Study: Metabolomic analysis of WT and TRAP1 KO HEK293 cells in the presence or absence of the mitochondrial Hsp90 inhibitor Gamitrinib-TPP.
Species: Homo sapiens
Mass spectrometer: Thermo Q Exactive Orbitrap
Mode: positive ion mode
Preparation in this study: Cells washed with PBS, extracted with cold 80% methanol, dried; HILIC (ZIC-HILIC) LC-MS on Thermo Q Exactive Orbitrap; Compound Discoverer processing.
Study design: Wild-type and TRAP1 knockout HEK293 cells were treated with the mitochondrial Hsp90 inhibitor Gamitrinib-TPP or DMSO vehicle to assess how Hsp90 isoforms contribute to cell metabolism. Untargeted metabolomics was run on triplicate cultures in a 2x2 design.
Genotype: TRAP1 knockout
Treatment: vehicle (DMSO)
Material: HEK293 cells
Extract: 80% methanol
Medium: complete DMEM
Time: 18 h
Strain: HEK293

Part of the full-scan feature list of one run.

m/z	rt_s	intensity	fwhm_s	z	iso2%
256.928	881	2.3e4	16	-	-
176.962	881	2.1e4	14	-	-
257.932	882	8.3e4	14	-	-
278.862	882	6.6e4	16	-	-
137.983	882	6.2e4	14	-	-
278.910	882	4.9e4	21	-	-
252.977	882	3.8e4	13	-	-
212.953	882	2.7e4	17	-	-
190.972	882	2.6e4	12	-	-
438.842	882	2.3e4	17	-	-
264.884	882	2.0e4	14	-	-
303.915	882	1.9e4	13	3	-
433.888	882	1.5e4	12	-	-
158.913	883	8.7e4	20	-	-
382.836	883	3.6e4	14	-	-
357.249	883	2.7e4	30	-	-
144.934	883	1.7e4	17	-	-
240.906	883	1.7e4	13	-	-
310.921	883	1.6e4	11	-	-
133.028	884	2.7e4	12	-	-
380.112	884	1.9e4	18	-	-
213.098	886	8.8e4	21	-	-
248.076	886	5.7e4	22	-	-
214.091	886	4.8e4	25	-	-
224.992	886	4.4e4	20	-	-
444.032	887	2.0e5	17	1	-
566.924	887	3.5e4	21	-	-
244.191	887	2.9e4	224	-	-
466.014	887	2.9e4	20	-	-
199.939	887	2.6e4	18	-	-
519.029	887	1.7e4	18	-	-
260.001	887	1.6e4	12	-	-
277.032	888	3.8e4	20	-	-
544.914	888	3.3e4	20	-	-
626.906	888	2.7e4	14	-	-
264.054	888	2.7e4	18	-	-
294.058	888	2.1e4	18	-	-
646.891	888	1.6e4	16	-	-
775.212	890	1.3e5	16	1	14
547.972	890	7.4e4	18	1	15
606.085	890	5.9e4	14	1	-
648.890	890	4.6e4	13	-	-
299.014	890	2.9e4	17	-	-
259.021	890	2.9e4	20	-	-
588.906	890	2.9e4	20	-	-
524.956	890	2.6e4	20	-	-
797.194	890	2.4e4	16	-	-
528.940	891	2.1e5	21	1	-
523.971	891	4.8e4	21	-	-
522.932	891	3.7e4	20	-	-
599.979	891	2.3e4	20	-	-
338.030	891	2.1e4	17	-	-
564.998	891	1.7e4	17	-	-
604.935	891	1.7e4	17	-	-
223.058	891	1.5e4	132	-	-
561.969	892	2.7e4	18	-	-
563.949	892	2.7e4	17	-	-
356.076	892	1.7e4	18	-	-
439.156	894	4.3e4	14	-	-
550.922	896	3.0e4	17	-	-
191.139	896	1.9e4	20	-	-
380.859	900	5.1e4	60	-	-
243.158	903	3.9e4	22	-	-
176.995	903	1.6e4	9	-	-
227.223	903	1.6e4	63	-	-
310.009	904	5.2e4	14	-	-
505.975	906	1.7e5	20	1	-
527.957	906	5.8e4	20	-	-
314.964	906	2.0e4	17	-	-
546.988	906	1.7e4	16	-	-
425.140	907	1.5e5	13	1	-
549.939	907	1.5e4	16	-	-
501.018	908	2.7e4	20	-	-
565.940	908	1.8e4	17	-	-
447.122	909	3.0e4	16	-	-
334.975	911	2.2e4	17	-	-
236.998	912	2.4e5	22	-	-
215.016	912	1.1e5	20	-	-
112.051	912	7.1e4	37	-	-
420.938	912	1.9e4	22	-	-
411.124	913	5.3e4	14	-	-
223.083	913	4.6e4	22	-	-
356.957	913	3.6e4	24	-	-
252.972	913	3.5e4	22	-	-
258.980	913	3.0e4	25	-	-
316.051	913	2.8e4	20	-	-
454.934	913	1.7e4	20	-	-
341.003	915	7.0e4	41	-	-
482.945	915	2.1e4	33	-	-
157.080	915	1.7e4	122	-	-
378.939	915	1.5e4	17	-	-
384.967	916	1.1e5	30	1	-
433.106	916	2.0e4	13	-	-
400.941	916	1.9e4	26	-	-
238.001	916	1.7e4	22	-	-
524.900	916	1.6e4	25	-	-
406.949	917	3.6e4	30	-	-
440.963	917	1.9e4	32	-	-
400.970	917	1.8e4	26	-	-
115.087	919	1.0e5	33	-	-
322.993	919	3.1e4	47	-	-
504.926	919	1.6e4	18	-	-
362.985	921	7.0e4	45	-	-
306.075	921	3.7e4	16	-	-
158.922	925	9.0e4	247	-	-
300.892	927	1.1e5	87	-	-
278.881	927	4.2e4	86	-	-
360.884	927	2.0e4	75	-	-
189.135	928	4.7e4	24	-	-
322.874	928	3.3e4	82	-	-
382.866	928	3.2e4	74	-	-
284.889	928	2.8e4	82	-	-
456.858	928	2.4e4	82	-	-
163.108	929	2.2e4	86	-	-
440.824	929	1.9e4	59	-	-
251.160	930	3.5e4	25	-	-
484.832	932	2.5e4	80	-	-
316.866	932	2.2e4	82	-	-
506.814	932	2.0e4	79	-	-
424.102	933	1.6e5	14	1	-
328.075	933	9.3e4	14	-	-
306.093	933	9.3e4	14	1	-
446.084	933	4.7e4	12	-	-
420.852	934	2.2e4	76	-	-
263.087	934	1.7e4	12	-	-
460.842	934	1.6e4	75	-	-
240.925	936	9.9e4	88	-	-
404.865	936	3.7e4	63	-	-
366.881	936	2.4e4	80	-	-
183.975	937	2.0e5	92	-	-
262.907	937	1.9e5	86	-	-
236.899	937	3.7e4	238	-	-
326.888	937	3.4e4	82	-	-
287.948	937	1.7e4	75	-	-
344.049	937	1.6e4	13	-	-
340.884	938	7.0e4	87	-	-
199.949	938	1.6e4	86	-	-
356.858	940	1.8e4	61	-	-
261.952	941	5.0e4	86	-	-
320.885	944	1.9e4	63	-	-
418.862	944	1.8e4	72	-	-
247.140	944	1.5e4	29	-	-
358.030	945	5.4e4	25	-	-
476.853	945	1.6e4	59	-	-
341.918	946	2.1e4	83	-	-
259.961	946	1.9e4	79	-	-
545.981	948	1.2e5	24	-	-
567.962	948	5.8e4	22	-	-
487.214	948	2.1e4	29	-	-
526.003	949	1.9e4	22	-	-
541.025	952	2.1e4	24	-	-
152.057	952	1.9e4	47	-	-
525.002	953	5.9e4	24	-	-
589.944	953	1.6e4	22	-	-
414.876	953	1.6e4	63	-	-
563.978	954	2.6e4	22	-	-
546.984	954	1.7e4	21	-	-
144.102	955	3.3e4	427	-	-
237.144	955	1.9e4	51	-	-
360.858	955	1.9e4	82	-	-
246.181	958	2.7e4	26	-	-
206.055	958	1.7e4	118	-	-
325.161	962	1.5e4	26	-	-
377.926	963	1.7e4	86	-	-
380.894	967	1.6e4	71	-	-
581.042	967	1.5e4	11	-	-
598.068	970	1.6e5	17	1	-
250.038	970	1.2e5	28	1	-
603.024	971	6.7e4	17	1	-
405.009	971	5.1e4	16	-	-
422.036	971	3.8e4	17	-	-
625.006	971	3.6e4	16	-	-
272.020	974	2.6e4	24	-	-
105.074	975	2.6e4	318	-	-
133.105	977	2.2e4	221	-	-
171.101	977	1.7e4	382	-	-
130.081	979	2.5e4	12	-	-
147.103	979	2.2e4	20	-	-
202.144	979	1.6e4	391	-	-
147.106	981	8.9e4	16	-	-
446.997	981	3.0e4	32	-	-
294.002	981	1.7e4	21	-	-
425.015	982	3.6e4	28	-	-
147.118	983	7.2e4	24	-	-
327.008	983	3.8e4	345	-	-
431.012	983	2.7e4	29	-	-
409.012	983	2.3e4	30	-	-
130.090	983	1.9e4	25	-	-
153.066	983	1.8e4	63	-	-
267.072	984	5.3e4	30	-	-
387.030	984	4.7e4	30	-	-
358.200	986	2.8e4	24	-	-
389.013	987	2.4e4	36	-	-
129.102	988	2.3e5	29	1	-
146.165	988	1.4e5	172	-	-
148.110	988	1.2e5	24	-	-
112.076	988	3.9e4	449	-	-
345.049	988	3.4e4	30	-	-
99.092	988	3.3e4	25	-	-
293.218	988	2.2e4	16	-	-
